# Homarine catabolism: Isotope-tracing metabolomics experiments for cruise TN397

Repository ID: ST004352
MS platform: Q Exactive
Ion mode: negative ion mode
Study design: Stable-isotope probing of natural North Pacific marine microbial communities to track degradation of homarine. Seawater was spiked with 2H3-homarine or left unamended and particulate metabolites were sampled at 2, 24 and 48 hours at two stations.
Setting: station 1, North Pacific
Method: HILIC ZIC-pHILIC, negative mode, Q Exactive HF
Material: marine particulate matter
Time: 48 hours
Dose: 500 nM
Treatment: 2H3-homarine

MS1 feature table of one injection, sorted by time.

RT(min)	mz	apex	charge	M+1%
17.20	61.115	2.4e5	-	-
17.20	165.019	1.4e5	-	-
17.20	79.029	5.2e4	-	-
17.21	82.960	8.0e4	-	-
17.21	61.005	7.6e4	-	-
17.21	256.947	4.8e4	-	-
17.21	204.088	4.6e4	-	-
17.21	172.007	4.0e4	-	-
17.23	96.019	4.6e4	-	-
17.23	108.044	3.9e4	-	-
17.23	80.011	3.6e4	-	-
17.24	207.953	4.5e4	-	-
17.27	115.050	3.7e4	-	-
17.27	199.170	3.5e4	-	-
17.29	76.990	4.3e5	-	-
17.29	83.993	4.3e4	-	-
17.29	208.950	4.3e4	-	-
17.33	115.003	3.8e4	-	-
17.35	194.905	1.8e5	-	-
17.35	112.014	6.2e4	-	-
17.37	213.073	9.6e4	-	-
17.37	99.925	5.5e4	-	-
17.37	93.020	3.9e4	-	-
17.37	151.039	3.8e4	-	-
17.38	114.933	7.1e4	-	-
17.38	107.037	6.2e4	-	-
17.38	118.926	4.6e4	-	-
17.38	174.078	3.7e4	-	-
17.40	117.928	1.8e5	-	-
17.40	228.070	5.2e4	-	-
17.40	210.078	4.3e4	-	-
17.41	134.894	1.8e5	-	-
17.41	136.891	6.5e4	-	-
17.41	156.056	5.6e4	-	-
17.41	179.057	4.1e4	-	-
17.43	147.030	5.5e4	-	-
17.43	188.057	5.4e4	-	-
17.43	228.089	5.0e4	-	-
17.43	196.062	4.8e4	-	-
17.43	84.044	4.4e4	-	-
17.43	135.019	3.6e4	-	-
17.44	61.998	1.1e5	-	-
17.46	102.988	5.0e4	-	-
17.46	256.947	3.7e4	-	-
17.47	122.035	3.6e5	-	-
17.47	156.942	5.3e4	-	-
17.47	102.055	4.8e4	-	-
17.47	146.054	4.5e4	-	-
17.47	162.078	4.2e4	-	-
17.49	115.014	4.1e4	-	-
17.50	93.045	4.7e4	-	-
17.50	193.973	3.5e4	-	-
17.52	237.124	4.0e4	-	-
17.54	263.912	5.0e4	-	-
17.55	76.990	4.2e5	-	-
17.57	215.009	4.6e4	-	-
17.57	117.091	3.6e4	-	-
17.58	76.987	3.1e5	-	-
17.58	158.072	4.2e4	-	-
17.58	159.030	3.9e4	-	-
17.60	95.060	4.9e4	-	-
17.60	211.912	4.3e4	-	-
17.60	272.924	3.6e4	-	-
17.60	115.029	3.6e4	-	-
17.61	191.093	5.6e4	-	-
17.61	200.094	4.9e4	-	-
17.61	256.947	3.8e4	-	-
17.61	207.088	3.6e4	-	-
17.61	80.011	3.5e4	-	-
17.63	66.008	4.0e5	-	-
17.63	112.936	1.8e5	-	-
17.63	160.062	6.1e4	-	-
17.63	99.055	4.8e4	-	-
17.63	171.138	4.7e4	-	-
17.63	97.003	4.7e4	-	-
17.63	84.044	4.5e4	-	-
17.64	96.044	3.6e4	-	-
17.72	61.036	1.0e5	-	-
17.75	143.070	3.9e4	-	-
17.77	61.027	8.6e4	-	-
17.78	96.044	3.7e4	-	-
17.80	113.023	3.6e4	-	-
17.81	222.929	4.1e4	-	-
17.83	162.078	4.3e4	-	-
17.83	102.055	4.1e4	-	-
17.83	207.953	4.0e4	-	-
17.84	210.078	5.7e4	-	-
17.84	164.082	5.5e4	-	-
17.84	225.089	4.4e4	-	-
17.84	151.062	4.3e4	-	-
17.88	122.035	4.1e5	-	-
17.88	200.094	5.8e4	-	-
17.89	199.170	5.6e4	-	-
17.89	263.912	4.7e4	-	-
17.91	61.998	1.0e5	-	-
17.91	158.072	4.4e4	-	-
17.91	226.890	4.2e4	-	-
17.91	212.236	3.6e4	-	-
17.91	109.941	3.5e4	-	-
17.92	211.912	4.7e4	-	-
17.92	156.942	4.7e4	-	-
17.92	83.993	3.8e4	-	-
17.94	174.078	4.6e4	-	-
17.94	228.070	4.6e4	-	-
17.94	154.061	3.8e4	-	-
17.95	120.056	3.8e5	-	-
17.95	108.019	1.9e5	-	-
17.97	222.930	3.5e4	-	-
17.98	94.040	5.6e4	-	-
18.00	61.004	1.0e5	-	-
18.00	122.024	3.8e4	-	-
18.01	125.035	1.7e5	-	-
18.03	162.078	5.4e4	-	-
18.03	117.045	5.0e4	-	-
18.03	135.019	4.6e4	-	-
18.03	272.924	3.6e4	-	-
18.05	122.035	3.1e5	-	-
18.05	199.170	3.7e4	-	-
18.05	169.051	3.7e4	-	-
18.05	237.124	3.5e4	-	-
18.06	61.027	7.8e4	-	-
18.08	142.040	4.2e4	-	-
18.09	117.018	1.2e5	-	-
18.09	127.014	3.7e4	-	-
18.11	61.017	3.6e5	-	-
18.11	134.894	5.7e4	-	-
18.12	174.940	3.5e4	-	-
18.17	61.001	3.5e5	-	-
18.18	93.028	3.5e4	-	-
18.20	148.062	4.3e4	-	-
18.20	162.030	3.5e4	-	-
18.23	61.037	6.7e4	-	-
18.23	208.949	5.4e4	-	-
18.23	135.982	3.8e4	-	-
18.25	82.040	3.9e5	-	-
18.25	122.035	3.4e5	-	-
18.25	135.067	6.3e4	-	-
18.25	191.057	5.2e4	-	-
18.25	107.037	4.9e4	-	-
18.25	159.030	3.5e4	-	-
18.26	80.916	1.1e5	-	-
18.26	98.955	6.6e4	-	-
18.28	136.939	8.0e4	-	-
18.28	116.034	4.6e4	-	-
18.29	256.946	4.5e4	-	-
18.29	102.019	3.5e4	-	-
18.31	61.027	8.6e4	-	-
18.31	83.993	5.1e4	-	-
18.31	99.008	4.4e4	-	-
18.31	115.003	3.5e4	-	-
18.32	99.019	2.5e5	-	-
18.32	147.030	6.3e4	-	-
18.32	143.035	4.4e4	-	-
18.34	76.003	1.5e5	-	-
18.34	84.019	1.2e5	-	-
18.34	179.057	6.6e4	-	-
18.34	188.057	5.5e4	-	-
18.34	117.091	5.1e4	-	-
18.34	123.030	4.9e4	-	-
18.34	156.056	4.9e4	-	-
18.34	203.093	4.5e4	-	-
18.34	210.078	4.5e4	-	-
18.34	142.040	4.2e4	-	-
18.34	158.072	4.1e4	-	-
18.34	85.003	3.6e4	-	-
18.34	109.941	3.5e4	-	-
18.35	200.094	6.8e4	-	-
18.35	205.073	6.0e4	-	-
18.37	61.036	8.9e4	-	-
18.37	80.011	4.1e4	-	-
18.39	61.027	7.8e4	-	-
18.40	61.004	7.6e4	-	-
18.40	93.045	4.5e4	-	-
18.40	228.070	4.4e4	-	-
18.40	158.035	4.1e4	-	-
18.40	113.023	3.7e4	-	-
18.40	107.049	3.4e4	-	-
18.42	93.028	3.8e4	-	-
18.43	137.035	1.5e5	-	-
18.43	85.040	5.4e4	-	-
18.43	196.062	3.8e4	-	-
18.45	222.930	5.4e4	-	-
18.45	135.019	4.7e4	-	-
18.46	93.000	5.1e4	-	-
18.46	211.912	3.9e4	-	-
18.48	95.979	1.2e5	-	-
18.48	263.912	5.5e4	-	-
18.48	200.057	4.8e4	-	-
18.49	96.019	3.9e4	-	-
18.49	99.044	3.5e4	-	-
18.51	208.950	3.7e4	-	-
18.52	102.988	5.7e4	-	-
18.52	99.055	4.2e4	-	-
18.54	185.083	5.8e4	-	-
18.54	169.051	4.0e4	-	-
18.54	117.020	4.0e4	-	-
18.59	156.056	5.4e4	-	-
18.60	214.081	7.4e4	-	-
18.60	158.071	3.9e4	-	-
18.60	256.947	3.5e4	-	-
18.65	107.024	3.7e5	-	-
18.65	94.003	9.0e4	-	-
18.65	116.034	5.3e4	-	-
18.65	142.040	5.0e4	-	-
18.65	149.054	4.9e4	-	-
18.65	80.024	4.6e4	-	-
18.65	176.082	4.2e4	-	-
18.65	176.046	3.8e4	-	-
18.66	76.987	3.4e5	-	-
18.66	193.073	6.5e4	-	-
18.66	151.050	6.5e4	-	-
18.66	211.912	4.9e4	-	-
18.66	96.044	4.7e4	-	-
18.66	215.009	4.1e4	-	-
18.73	97.003	5.0e4	-	-
18.74	85.003	4.3e4	-	-
18.74	162.030	4.0e4	-	-
18.76	141.030	3.7e4	-	-
18.77	85.040	6.2e4	-	-
18.77	146.920	4.8e4	-	-
18.77	203.093	4.6e4	-	-
18.77	96.019	4.1e4	-	-
18.79	78.958	1.3e5	-	-
18.79	134.894	6.2e4	-	-
18.79	207.953	4.6e4	-	-
18.80	138.931	1.7e5	-	-
18.80	147.056	5.0e4	-	-
18.80	176.046	4.8e4	-	-
18.80	61.043	4.7e4	-	-
18.80	176.082	3.8e4	-	-
18.80	158.016	3.8e4	-	-
18.82	61.002	2.3e5	-	-
18.83	158.925	4.2e5	-	-
18.83	61.006	5.4e4	-	-
18.83	68.024	4.5e4	-	-
18.86	260.861	4.5e4	-	-
18.88	210.078	5.9e4	-	-
18.88	142.040	5.1e4	-	-
18.88	102.055	5.1e4	-	-
18.88	169.051	4.6e4	-	-
18.88	97.003	4.4e4	-	-
18.88	205.073	4.3e4	-	-
18.88	167.057	4.3e4	-	-
18.88	196.062	4.2e4	-	-
18.88	141.066	4.1e4	-	-
18.88	203.093	4.1e4	-	-
18.88	176.057	3.9e4	-	-
18.90	102.988	4.7e4	-	-
18.90	225.089	3.8e4	-	-
18.91	137.046	6.9e4	-	-
18.91	155.035	3.5e4	-	-
18.94	112.039	6.7e4	-	-
18.94	135.019	4.7e4	-	-
18.94	94.040	4.5e4	-	-
18.94	158.035	4.3e4	-	-
18.94	164.065	3.8e4	-	-
18.96	83.993	4.7e4	-	-
18.99	214.081	8.2e4	-	-
18.99	204.089	5.7e4	-	-
18.99	168.077	4.2e4	-	-
19.00	199.062	3.6e4	-	-
19.02	61.036	1.1e5	-	-
19.02	61.027	7.8e4	-	-
19.03	76.987	2.9e5	-	-
19.03	96.044	4.7e4	-	-
19.03	148.062	4.4e4	-	-
19.03	228.070	4.1e4	-	-
19.05	200.057	6.0e4	-	-
19.05	207.953	4.6e4	-	-
19.05	89.980	4.5e4	-	-
19.05	84.044	3.9e4	-	-
19.08	169.051	4.8e4	-	-
19.10	91.039	5.3e4	-	-
19.10	203.093	5.2e4	-	-
19.10	66.017	4.7e4	-	-
19.11	61.004	7.5e4	-	-
19.16	61.001	3.4e5	-	-
19.16	176.082	4.1e4	-	-
19.17	122.035	4.4e5	-	-
19.17	165.041	5.0e4	-	-
19.17	196.062	4.9e4	-	-
19.17	146.046	4.4e4	-	-
19.17	255.923	3.7e4	-	-
19.17	155.035	3.6e4	-	-
19.19	171.138	4.7e4	-	-
19.19	119.035	4.5e4	-	-
19.20	211.912	5.0e4	-	-
19.20	115.006	4.6e4	-	-
19.22	134.894	7.8e4	-	-
19.22	136.939	6.8e4	-	-
19.24	208.950	6.1e4	-	-
19.25	104.024	8.3e4	-	-
19.25	228.070	3.9e4	-	-
19.25	99.008	3.7e4	-	-
19.27	124.051	3.2e5	-	-
19.27	76.987	2.7e5	-	-
19.27	225.089	6.7e4	-	-
19.27	159.030	5.2e4	-	-
19.27	180.077	3.9e4	-	-
19.27	147.056	3.8e4	-	-
19.27	122.024	3.5e4	-	-
19.30	117.020	5.6e4	-	-
19.30	141.030	4.0e4	-	-
19.31	116.927	3.0e5	-	-
19.31	149.035	4.6e4	-	-
19.31	158.072	4.5e4	-	-
19.34	61.027	9.6e4	-	-
19.34	146.054	6.6e4	-	-
19.34	137.054	4.8e4	-	-
19.34	85.003	4.3e4	-	-
19.34	227.057	3.7e4	-	-
19.34	102.019	3.5e4	-	-
19.36	76.987	3.8e5	-	-
19.37	172.976	8.2e4	-	-
19.37	68.024	6.1e4	-	-
19.39	131.035	4.5e5	1	8
19.39	108.039	9.7e4	-	-
19.39	184.062	9.2e4	-	-
19.39	210.078	5.4e4	-	-
19.39	108.044	4.3e4	-	-
19.39	96.019	3.9e4	-	-
19.41	90.009	3.7e5	-	-
19.41	111.019	1.6e5	-	-
19.41	93.045	5.7e4	-	-
19.41	85.040	5.0e4	-	-
19.41	149.054	4.9e4	-	-
19.42	98.966	4.4e5	-	-
19.44	156.942	6.1e4	-	-
19.45	177.041	4.5e4	-	-
19.47	83.993	5.4e4	-	-
19.48	203.093	5.3e4	-	-
19.50	162.078	6.5e4	-	-
19.50	99.008	4.2e4	-	-
19.51	61.998	1.1e5	-	-
19.51	61.009	4.6e4	-	-
19.51	164.939	4.1e4	-	-
19.54	112.014	5.9e4	-	-
19.54	84.044	4.7e4	-	-
19.54	93.028	4.3e4	-	-
19.54	148.062	4.0e4	-	-
19.56	96.019	5.3e4	-	-
19.58	93.020	4.1e4	-	-
19.59	122.035	4.5e5	-	-
19.59	123.030	4.6e4	-	-
19.59	169.051	4.3e4	-	-
19.59	256.947	4.2e4	-	-
19.61	95.024	3.9e5	-	-
19.61	61.036	1.1e5	-	-
19.62	82.960	5.9e4	-	-
19.64	158.072	5.3e4	-	-
19.64	147.056	4.7e4	-	-
19.64	149.035	4.4e4	-	-
19.64	164.939	4.3e4	-	-
19.64	114.055	3.6e4	-	-
19.65	98.966	4.4e5	-	-
19.65	146.054	5.9e4	-	-
19.65	228.070	5.0e4	-	-
19.67	174.078	6.7e4	-	-
19.67	149.054	6.6e4	-	-
19.67	117.020	4.6e4	-	-
19.73	61.043	5.1e4	-	-
19.73	176.082	3.9e4	-	-
19.76	113.023	4.6e4	-	-
19.76	127.014	3.6e4	-	-
19.78	225.089	4.9e4	-	-
19.78	205.159	4.4e4	-	-
19.79	101.023	3.2e5	-	-
19.79	124.050	2.7e5	-	-
19.79	214.081	8.6e4	-	-
19.79	213.073	7.2e4	-	-
19.79	117.020	6.5e4	-	-
19.79	125.071	4.3e4	-	-
19.81	115.075	2.6e5	-	-
19.81	61.036	7.7e4	-	-
19.81	80.024	4.5e4	-	-
19.81	162.030	3.6e4	-	-
19.81	119.035	3.5e4	-	-
19.88	76.990	4.6e5	-	-
19.88	135.944	3.2e5	-	-
19.88	115.006	4.7e4	-	-
19.88	117.928	4.4e4	-	-
19.90	133.984	1.7e5	-	-
19.90	172.051	5.4e4	-	-
19.90	93.028	4.5e4	-	-
19.90	203.093	3.7e4	-	-
19.90	228.070	3.6e4	-	-
19.92	173.104	6.7e4	-	-
19.92	185.083	6.2e4	-	-
19.92	207.953	4.7e4	-	-
19.92	200.094	4.3e4	-	-
19.92	159.030	3.9e4	-	-
19.92	93.019	3.6e4	-	-
19.93	137.035	1.5e5	-	-
19.95	99.019	3.2e5	-	-
19.95	153.030	5.1e4	-	-
19.96	107.037	6.0e4	-	-
20.01	214.080	7.0e4	-	-
20.01	118.004	4.1e4	-	-
20.01	166.952	3.5e4	-	-
20.02	137.940	1.5e5	-	-
